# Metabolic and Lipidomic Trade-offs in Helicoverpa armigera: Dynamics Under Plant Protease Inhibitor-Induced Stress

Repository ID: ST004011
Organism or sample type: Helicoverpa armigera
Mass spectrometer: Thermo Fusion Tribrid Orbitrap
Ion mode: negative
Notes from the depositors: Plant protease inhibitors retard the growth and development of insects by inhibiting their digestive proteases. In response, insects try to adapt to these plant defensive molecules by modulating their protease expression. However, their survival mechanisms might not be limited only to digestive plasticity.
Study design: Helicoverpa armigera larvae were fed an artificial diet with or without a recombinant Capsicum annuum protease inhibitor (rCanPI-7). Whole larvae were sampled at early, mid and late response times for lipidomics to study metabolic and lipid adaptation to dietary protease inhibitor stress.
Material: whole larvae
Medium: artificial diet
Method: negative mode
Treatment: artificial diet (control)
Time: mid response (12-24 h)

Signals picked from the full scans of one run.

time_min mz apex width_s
12.46 912.6380 1.1e4 12
12.46 853.6935 1.1e4 25
12.48 614.5289 6.1e4 14
12.48 395.3897 3.4e4 11
12.48 563.5054 3.2e4 14
12.48 639.5215 3.2e4 11
12.48 696.5796 1.6e4 29
12.48 629.4925 1.5e4 9
12.48 609.5117 1.4e4 18
12.52 1094.5136 3.0e4 14
12.52 814.5331 1.8e4 11
12.52 628.5260 1.0e4 11
12.54 912.5966 6.1e4 18
12.54 937.5890 4.7e4 25
12.54 467.4474 3.9e4 9
12.54 866.5510 3.7e4 13
12.54 665.5373 3.1e4 14
12.54 882.5857 1.7e4 14
12.54 1016.4988 1.6e4 14
12.54 704.5614 1.4e4 14
12.54 889.6832 1.0e4 9
12.57 814.5979 8.3e4 20
12.57 1026.5255 6.3e4 14
12.57 934.5395 2.0e4 12
12.57 980.5858 1.9e4 21
12.57 655.5089 1.9e4 12
12.57 1163.7488 1.5e4 30
12.57 855.7089 1.2e4 25
12.57 1006.5809 9.2e3 9
12.60 777.6118 6.1e4 18
12.60 840.5741 5.5e4 16
12.60 610.5784 3.4e4 14
12.60 889.6240 3.1e4 36
12.60 815.5550 2.4e4 14
12.60 828.6584 2.1e4 13
12.60 948.5161 2.1e4 38
12.60 616.5452 1.9e4 14
12.60 859.5735 9.7e3 20
12.63 846.6671 2.9e4 14
12.63 908.5628 1.6e4 12
12.63 1162.5019 1.5e4 14
12.66 700.6115 4.7e4 16
12.66 724.5724 4.2e4 14
12.66 634.5784 2.8e4 13
12.66 947.7127 1.5e4 11
12.66 673.5563 1.4e4 14
12.69 650.5738 8.5e4 13
12.69 658.5558 7.7e4 14
12.69 670.5558 7.2e4 14
12.69 748.5725 5.7e4 13
12.69 792.6339 5.3e4 18
12.69 780.5924 4.6e4 14
12.69 736.5723 4.1e4 14
12.69 1028.5412 3.5e4 39
12.69 976.7380 2.5e4 14
12.69 622.5788 2.3e4 13
12.69 1002.7541 2.3e4 14
12.69 882.5390 1.9e4 16
12.69 827.5897 1.4e4 12
12.69 733.5865 1.4e4 25
12.69 1097.5324 1.1e4 30
12.69 816.5578 9.9e3 13
12.72 960.5536 6.5e4 30
12.72 706.5615 3.7e4 14
12.72 1189.7640 2.7e4 38
12.72 451.4527 1.4e4 13
12.72 956.7285 1.1e4 11
12.72 950.5261 1.1e4 38
12.75 874.5802 7.5e4 20
12.75 901.6261 5.1e4 16
12.75 866.5897 2.7e4 13
12.75 969.6143 1.7e4 16
12.75 720.4807 1.3e4 9
12.75 208.1517 1.1e4 18
12.75 592.5672 1.1e4 13
12.75 886.7514 9.9e3 14
12.75 812.5797 9.1e3 9
12.78 527.4475 7.7e4 11
12.78 768.5921 7.2e4 14
12.78 913.6268 6.9e4 16
12.78 1104.5576 6.6e4 32
12.78 744.5919 3.4e4 14
12.78 942.5670 3.0e4 22
12.78 981.6142 2.5e4 18
12.78 801.5209 2.3e4 16
12.78 833.5636 2.1e4 18
12.78 1096.5281 2.0e4 47
12.78 1010.5540 1.3e4 25
12.78 1049.6020 1.2e4 20
12.78 666.6046 1.2e4 16
12.78 836.5783 1.1e4 14
12.78 710.5958 1.1e4 14
12.78 916.5679 9.7e3 13
12.81 822.5809 8.7e4 13
12.81 890.5681 5.8e4 16
12.81 884.6013 4.4e4 22
12.81 1172.5451 2.9e4 43
12.81 958.5550 2.8e4 16
12.81 1026.5437 2.2e4 22
12.81 737.5949 1.4e4 13
